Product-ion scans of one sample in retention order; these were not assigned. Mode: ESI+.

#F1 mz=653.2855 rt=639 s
strong (>30%): 147.1151 329.0989 353.0036 409.0639 541.1612 597.2220 598.2219 653.2822
medium (5-30%): 99.0219 123.0383 223.0934 255.0252 255.1185 273.0384 330.1005 410.0664 485.1043 542.1594

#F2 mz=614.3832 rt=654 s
strong (>30%): 138.0517 264.2673
medium (5-30%): 123.0397 137.0553 144.0654 168.0637 181.0810 186.0767 195.0995 197.0760 237.1114 239.1261 265.2713 282.2808 311.1509 313.1612 339.1432 520.5065

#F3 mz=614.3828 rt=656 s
strong (>30%): 138.0524 264.2675
medium (5-30%): 83.0806 123.0381 137.0544 168.0625 181.0822 195.0972 197.0798 204.0836 237.1067 252.2705 265.2725 267.1197 282.2785 313.1601 323.1476 520.5100

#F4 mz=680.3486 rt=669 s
strong (>30%): 643.2927
medium (5-30%): 223.0510 271.2071 279.1147 335.1788 453.1227 509.1864 510.1897 536.5041 565.2493 621.3126 644.2957
weak (<5%): 184.0736 215.1423 454.1277 538.5225 566.2536 622.3159

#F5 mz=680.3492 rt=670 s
strong (>30%): 643.2935
medium (5-30%): 223.0511 271.2046 279.1156 335.1773 453.1230 509.1883 510.1873 536.5059 537.5086 538.5195 565.2504 621.3109 644.2988
weak (<5%): 184.0729 454.1286 539.5225 622.3131

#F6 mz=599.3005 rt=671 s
strong (>30%): 109.0985 123.0385 137.0544 179.0668 181.0826 193.0796 197.0790 235.1326 237.1074 251.1346 255.1234 265.1005 267.1169 279.1160 313.1643 353.1966 597.4431
medium (5-30%): 597.3153

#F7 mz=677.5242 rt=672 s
strong (>30%): 184.0722 536.5054 538.5189
medium (5-30%): 123.0398 124.9983 181.0809 308.2944 312.2874 326.3073 329.1562 520.5095 537.5104 539.5239
weak (<5%): 179.0639 183.0614 185.0735 209.0802 365.1972

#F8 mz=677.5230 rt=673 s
strong (>30%): 184.0722 536.5057 538.5177
medium (5-30%): 123.0380 124.9972 185.0773 193.0812 195.0987 251.1270 252.2636 253.2199 308.2918 312.2877 313.1615 326.3055 520.5123 537.5053 539.5226

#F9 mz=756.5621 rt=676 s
strong (>30%): 184.0720 756.5644
medium (5-30%): 123.0369 137.0531 193.0846 197.0776 205.0853 209.0769 237.1111 255.1291 269.1336 311.1509 323.1460 381.1847 385.1827 395.2025 399.2014 401.2182

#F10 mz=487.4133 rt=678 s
strong (>30%): 487.4157
medium (5-30%): 109.0615 123.0393 137.0526 181.0815 209.0786 223.0994 485.3836
weak (<5%): 121.0577 123.0773 137.0967 153.0517 179.0621 180.0739 269.1402

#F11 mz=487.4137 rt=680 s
strong (>30%): 487.4131
medium (5-30%): 123.0383 181.0858 207.0967 209.0759 237.1092 255.1172 485.3938
weak (<5%): 95.0427 95.0845 97.0614 109.0955 125.0180 223.0955 239.1143 267.1194 471.3486

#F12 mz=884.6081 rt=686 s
strong (>30%): 884.6073
weak (<5%): 121.0590 123.0353 137.0551 181.0869 184.0715 195.0965 209.0766 211.0959 223.0954 237.1039 251.0932 255.1219 283.0228 339.1510 365.1091 425.2161 455.2203

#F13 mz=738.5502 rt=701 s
strong (>30%): 738.5486
medium (5-30%): 123.0379 137.0537 177.0850 179.0659 181.0809 184.0731 197.0771 237.1087 251.1275 253.1031 255.1234 281.1348 295.1522 325.1676 329.1560 353.1561 425.2149

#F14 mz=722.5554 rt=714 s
strong (>30%): 184.0719 722.5548
medium (5-30%): 137.0521 163.0702 181.0802 193.0791 197.0788 255.1208 269.1324 307.1586 395.2080 538.5241 539.5266 540.5302
weak (<5%): 195.0997 209.0761 311.1463 323.1438

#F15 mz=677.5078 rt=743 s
strong (>30%): 677.5080
medium (5-30%): 123.0395 128.0295 137.0549 181.0823 184.0695 251.1252 255.1217 329.1588 435.2862 590.4762 659.4984
weak (<5%): 123.1100 177.0874 195.1029 237.1109 265.1083 325.1653

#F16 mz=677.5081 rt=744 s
strong (>30%): 435.2854 677.5093
medium (5-30%): 123.0379 137.0546 184.0738 193.0818 209.0764 255.1202 348.2527 590.4772 591.4820 659.4966
weak (<5%): 121.0613 123.1140 221.1134 251.1257 313.1638 417.2746

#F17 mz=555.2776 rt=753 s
strong (>30%): 123.0381 264.2679
medium (5-30%): 137.0557 177.0895 179.0676 181.0803 193.0820 195.0978 197.0760 209.0764 221.1150 251.1234 252.2679 253.2766 255.1231 265.2730 282.2820 295.1528

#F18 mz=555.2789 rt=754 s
strong (>30%): 264.2689
medium (5-30%): 121.0583 123.0387 137.0551 163.0726 165.0506 181.0816 193.0845 195.0986 209.0802 223.0945 237.1098 252.2691 265.2710 282.2802 295.1162 295.1508 309.1328

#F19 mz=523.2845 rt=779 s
strong (>30%): 264.2686
medium (5-30%): 123.0384 137.0556 163.0706 181.0827 193.0871 221.0756 235.1291 237.1083 252.2707 263.1264 265.2728 277.1426 279.1225 279.1561 281.1339 282.2778 295.1518

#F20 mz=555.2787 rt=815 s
strong (>30%): 123.0381 181.0818 193.0840 237.1101
medium (5-30%): 137.0550 177.0870 179.0660 183.0592 195.0944 197.0783 209.0790 211.0939 221.1147 251.1270 253.1420 267.1198 295.1502 313.1608

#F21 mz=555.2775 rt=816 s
strong (>30%): 123.0381 137.0535 181.0812 183.0617 193.0822 197.0780 237.1108 295.1531
medium (5-30%): 121.0581 165.0503 195.0984 209.0781 223.0955 251.1227 253.1047 267.1177 293.1393 311.1474

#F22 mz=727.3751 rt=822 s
strong (>30%): 685.4377 686.4401
medium (5-30%): 123.0388 181.0842 687.4408
weak (<5%): 137.0531 197.0782 209.0784 223.0908 237.1096 255.1192 267.1189 295.1531 329.1590 369.1929 688.4432

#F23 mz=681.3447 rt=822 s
strong (>30%): 123.0380 495.2668 551.3284 607.3912
medium (5-30%): 137.0546 181.0820 183.0624 195.0982 197.0829 209.0721 237.1080 251.1162 255.1193 381.1920 439.2037 496.2697 608.3964 663.4500

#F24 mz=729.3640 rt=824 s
strong (>30%): 685.4359 686.4395
medium (5-30%): 687.4421
weak (<5%): 123.0393 688.4407

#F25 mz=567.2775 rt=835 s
strong (>30%): 123.0398 264.2690
medium (5-30%): 121.0600 137.0530 177.0875 181.0813 193.0805 195.0953 209.0777 237.1083 252.2673 267.1195 282.2794 295.1162 295.1555 309.1328 325.1587 565.4745

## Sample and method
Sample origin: Homo sapiens
Instrument: maXis
Preparation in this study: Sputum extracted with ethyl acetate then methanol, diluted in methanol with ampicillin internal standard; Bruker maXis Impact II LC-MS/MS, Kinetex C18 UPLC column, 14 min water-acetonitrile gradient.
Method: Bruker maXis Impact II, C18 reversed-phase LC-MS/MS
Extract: ethyl acetate and methanol
Clinical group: cystic fibrosis
Material: sputum
Study: Longitudinal CF Sputum Samples
Accession: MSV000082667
